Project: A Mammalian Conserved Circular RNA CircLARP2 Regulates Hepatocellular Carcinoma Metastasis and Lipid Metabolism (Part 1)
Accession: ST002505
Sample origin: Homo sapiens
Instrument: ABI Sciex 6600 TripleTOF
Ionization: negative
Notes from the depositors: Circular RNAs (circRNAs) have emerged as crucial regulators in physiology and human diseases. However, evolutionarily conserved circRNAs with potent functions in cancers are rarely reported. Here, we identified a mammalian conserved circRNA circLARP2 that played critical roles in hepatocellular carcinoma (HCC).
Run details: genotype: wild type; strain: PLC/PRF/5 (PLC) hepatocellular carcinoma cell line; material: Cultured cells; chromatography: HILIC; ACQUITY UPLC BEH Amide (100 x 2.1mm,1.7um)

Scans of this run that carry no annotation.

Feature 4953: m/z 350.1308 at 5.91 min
(74.028) 25.0 / (120.014) 50.0 / (127.050) 50.0 / (130.010) 25.0
(151.062) 25.0 / (154.059) 50.0 / (162.050) 25.0 / (165.042) 25.0
(183.078) 25.0 / (190.969) 25.0 / (195.063) 25.0 / (195.081) 100.0
(213.061) 50.0 / (231.018) 50.0 / (257.092) 50.0

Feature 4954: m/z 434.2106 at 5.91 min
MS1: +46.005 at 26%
(74.023) 50.0 / (131.044) 50.0 / (195.069) 50.0 / (195.086) 100.0
(215.103) 50.0 / (281.104) 50.0 / (348.185) 50.0 / (348.206) 50.0
(373.188) 50.0 / (417.168) 50.0

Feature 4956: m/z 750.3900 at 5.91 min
(118.053) 7.1 / (645.056) 7.1 / (645.099) 14.3 / (663.060) 7.1
(750.386) 100.0

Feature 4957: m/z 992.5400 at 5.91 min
(259.085) 6.2 / (750.355) 6.2 / (750.375) 18.5 / (751.399) 6.2
(832.977) 6.2 / (848.160) 6.2 / (931.022) 6.2 / (948.973) 6.2
(962.513) 18.5 / (962.539) 12.3 / (992.540) 100.0

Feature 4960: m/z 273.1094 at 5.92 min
(71.015) 66.7 / (74.023) 100.0 / (74.033) 66.7 / (110.075) 33.3
(115.007) 33.3 / (118.053) 100.0 / (143.115) 33.3 / (154.072) 66.7
(157.095) 66.7

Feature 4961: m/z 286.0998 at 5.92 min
(74.022) 100.0 / (118.048) 33.2 / (124.006) 22.1 / (140.032) 22.1
(143.118) 11.1 / (145.063) 33.2 / (145.071) 11.1 / (152.806) 11.1
(180.018) 22.1 / (180.024) 44.2

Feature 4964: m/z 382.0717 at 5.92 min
(42.001) 20.0 / (59.010) 20.0 / (59.020) 20.0 / (85.037) 20.0
(99.054) 20.0 / (100.003) 20.0 / (112.039) 40.0 / (113.027) 20.0
(120.009) 40.0 / (120.015) 60.0 / (123.058) 20.0 / (130.029) 20.0
(133.015) 40.0 / (140.030) 20.0 / (143.039) 20.0 / (146.024) 20.0
(146.039) 40.0 / (150.041) 40.0 / (153.067) 20.0 / (172.056) 20.0
(174.021) 100.0 / (175.020) 100.0 / (177.027) 40.0 / (197.054) 20.0
(206.054) 20.0 / (229.030) 40.0 / (240.999) 20.0 / (321.037) 20.0

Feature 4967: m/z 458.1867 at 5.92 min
(118.052) 40.0 / (126.023) 20.0 / (128.037) 20.0 / (145.059) 20.0
(145.093) 20.0 / (170.095) 20.0 / (172.073) 40.0 / (184.071) 20.0
(185.056) 20.0 / (202.078) 20.0 / (229.136) 40.0 / (242.076) 20.0
(299.099) 20.0 / (340.159) 20.0 / (343.888) 20.0 / (352.208) 40.0
(384.150) 20.0 / (384.180) 60.0 / (414.160) 100.0 / (414.186) 40.0
(414.220) 20.0 / (415.167) 20.0 / (428.192) 20.0 / (443.214) 60.0

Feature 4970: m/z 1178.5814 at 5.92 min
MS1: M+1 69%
(71.016) 1.4 / (101.024) 2.9 / (113.024) 2.9 / (114.060) 1.4
(118.048) 2.9 / (119.034) 2.9 / (202.072) 1.4 / (259.094) 1.4
(501.277) 1.4 / (633.673) 1.4 / (1010.491) 1.4 / (1118.574) 4.3
(1118.602) 1.4 / (1146.549) 1.4 / (1148.553) 7.1 / (1148.581) 7.1
(1148.610) 2.9 / (1160.517) 1.4 / (1160.599) 4.3 / (1178.581) 100.0

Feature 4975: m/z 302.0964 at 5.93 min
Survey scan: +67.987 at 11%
(61.988) 66.7 / (61.998) 33.3 / (74.021) 33.3 / (74.028) 100.0
(78.963) 100.0 / (88.034) 33.3 / (96.969) 33.3 / (101.103) 33.3
(118.048) 66.7 / (131.044) 66.7 / (145.092) 33.3 / (161.052) 66.7
(171.000) 100.0 / (193.985) 33.3 / (217.113) 66.7

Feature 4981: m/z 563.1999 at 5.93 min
(89.022) 8.0 / (113.036) 8.0 / (118.048) 16.1 / (200.056) 16.1
(259.085) 100.0 / (259.117) 8.0 / (267.103) 8.0 / (281.071) 8.0
(281.113) 16.1 / (327.159) 8.0 / (341.191) 8.0 / (384.164) 8.0
(384.191) 16.1 / (422.047) 8.0 / (422.102) 8.0 / (428.221) 8.0
(448.171) 8.0 / (466.078) 8.0 / (504.229) 16.1 / (548.241) 24.1
(548.270) 24.1 / (563.206) 16.1

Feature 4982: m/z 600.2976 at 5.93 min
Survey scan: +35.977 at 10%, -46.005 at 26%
(118.047) 25.0 / (179.056) 25.0 / (217.117) 100.0 / (259.087) 75.0
(259.101) 50.0 / (281.123) 25.0 / (422.128) 50.0 / (548.257) 25.0
(556.255) 25.0 / (556.278) 50.0 / (563.303) 25.0 / (563.326) 25.0
(570.294) 25.0
